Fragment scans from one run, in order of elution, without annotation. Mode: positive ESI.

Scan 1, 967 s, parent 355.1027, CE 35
+++ 33-100%	163.084
++ 8-33%	337.174
+ 0-8%	145.096	193.213	265.168	310.023	345.839

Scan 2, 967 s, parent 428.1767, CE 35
+++ 33-100%	393.153
++ 8-33%	217.185
+ 0-8%	235.096	260.117	266.222	297.203	346.952	375.167	410.293	419.009

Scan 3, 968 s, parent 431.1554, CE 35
+++ 33-100%	165.140	287.211	342.781	413.145	421.442
++ 8-33%	227.078	269.246	312.860	396.193	422.300

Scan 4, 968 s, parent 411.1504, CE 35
+++ 33-100%	343.066	352.705	374.693	393.226
++ 8-33%	235.126	290.155	337.779	342.066	347.091	383.804

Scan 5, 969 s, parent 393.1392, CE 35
+++ 33-100%	217.125	339.180	357.069
++ 8-33%	143.153	199.191	215.179	241.225	259.185	329.177	375.103

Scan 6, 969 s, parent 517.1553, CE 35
+++ 33-100%	163.085	325.048
++ 8-33%	354.899
+ 0-8%	337.331	343.316	424.230	435.107	498.143	499.217	507.538

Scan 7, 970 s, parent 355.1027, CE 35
+++ 33-100%	163.020	310.100	337.042
++ 8-33%	193.183
+ 0-8%	192.074	265.057	309.358	319.216	345.876	346.678

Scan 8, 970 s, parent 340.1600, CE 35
+++ 33-100%	143.107	161.064	269.022
++ 8-33%	125.127	178.128	286.944	305.201	322.131	322.880
+ 0-8%	180.121

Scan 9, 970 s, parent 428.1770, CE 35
+++ 33-100%	393.158
++ 8-33%	136.169	217.100	266.049	381.248	410.248	418.938
+ 0-8%	230.240	346.925	382.177

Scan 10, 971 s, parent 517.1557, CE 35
+++ 33-100%	163.078	324.841
++ 8-33%	355.028	499.160
+ 0-8%	298.006	337.145	470.212	483.668	498.213	507.208

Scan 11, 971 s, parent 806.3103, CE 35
+++ 33-100%	321.070	339.059	498.052	788.181
++ 8-33%	444.162	462.268	480.215	647.036
+ 0-8%	250.185	770.175

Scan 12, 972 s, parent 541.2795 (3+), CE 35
+++ 33-100%	736.546
++ 8-33%	491.337	509.726
+ 0-8%	456.116	497.684	511.926	525.763	582.904	680.015	737.503

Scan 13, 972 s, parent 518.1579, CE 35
+++ 33-100%	163.052	325.962	338.946	356.193	501.116
++ 8-33%	164.119	203.180	291.130	324.904	499.927

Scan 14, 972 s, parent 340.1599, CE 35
+++ 33-100%	143.072	161.054	269.207	305.112	322.217
++ 8-33%	125.091	178.117	201.205	287.173	330.761

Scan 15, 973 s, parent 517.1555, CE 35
+++ 33-100%	163.081	325.034
++ 8-33%	324.319	354.967	499.212
+ 0-8%	427.247	436.274	481.208	498.103	504.615

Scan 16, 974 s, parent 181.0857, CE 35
+++ 33-100%	93.087	121.073	149.142
++ 8-33%	138.126	163.114	166.146
+ 0-8%	125.118	137.099	139.112	151.115

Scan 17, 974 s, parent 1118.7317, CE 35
+++ 33-100%	454.157	647.401	650.139	681.456	1100.287
++ 8-33%	956.372

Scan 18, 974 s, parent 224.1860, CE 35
+++ 33-100%	182.922	207.140
++ 8-33%	178.173	206.171
+ 0-8%	108.953	189.117	196.051	198.905	208.001	215.181

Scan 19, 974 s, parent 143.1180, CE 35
+++ 33-100%	102.045	125.072
+ 0-8%	69.101	71.089	99.016	107.103	119.988	131.131

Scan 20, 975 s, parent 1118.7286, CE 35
+++ 33-100%	682.149	918.474	1008.805

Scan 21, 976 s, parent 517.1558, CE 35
+++ 33-100%	163.069	324.819	499.242
++ 8-33%	355.058	430.434	433.477	500.244
+ 0-8%	472.324	480.926	498.067

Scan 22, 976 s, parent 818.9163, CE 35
+++ 33-100%	680.088	736.200	737.017	777.799	786.626
++ 8-33%	666.010	687.913	722.572	744.701	778.539

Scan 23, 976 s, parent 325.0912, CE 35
+++ 33-100%	163.078	268.184
++ 8-33%	181.066	269.253
+ 0-8%	97.106	145.025	212.170	307.035

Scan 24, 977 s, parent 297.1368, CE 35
+++ 33-100%	279.157
++ 8-33%	179.861	250.976	252.009	253.106	288.132
+ 0-8%	141.111	159.112	216.165	267.250

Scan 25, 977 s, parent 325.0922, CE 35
+++ 33-100%	163.056
++ 8-33%	181.095	268.130
+ 0-8%	97.077	145.106	269.158	307.124

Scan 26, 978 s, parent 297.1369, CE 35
+++ 33-100%	279.100	288.050
++ 8-33%	179.929	191.144	207.208	239.009	251.030	253.143	280.203	288.847

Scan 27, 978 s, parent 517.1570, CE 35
+++ 33-100%	163.193	324.933	481.358	498.692	499.310
++ 8-33%	355.135	385.348	429.160	430.388	507.884

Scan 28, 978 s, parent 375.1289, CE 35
+++ 33-100%	308.059	356.670
++ 8-33%	164.161	189.134	210.233	213.086	292.876	328.960	339.123	357.411

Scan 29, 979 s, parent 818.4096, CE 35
+++ 33-100%	680.092	736.600	777.822	786.530
++ 8-33%	472.158	665.810	744.235	778.435	801.374
+ 0-8%	800.564

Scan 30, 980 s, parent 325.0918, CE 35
+++ 33-100%	163.057
++ 8-33%	181.105	268.162
+ 0-8%	145.186	269.199	307.111

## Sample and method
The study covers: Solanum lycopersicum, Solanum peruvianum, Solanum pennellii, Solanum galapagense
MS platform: LTQ-FT (Thermo Fisher Scientific)
Sample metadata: organism: Solanum peruvianum; cultivar: LA0372; tissue: fruit
Title: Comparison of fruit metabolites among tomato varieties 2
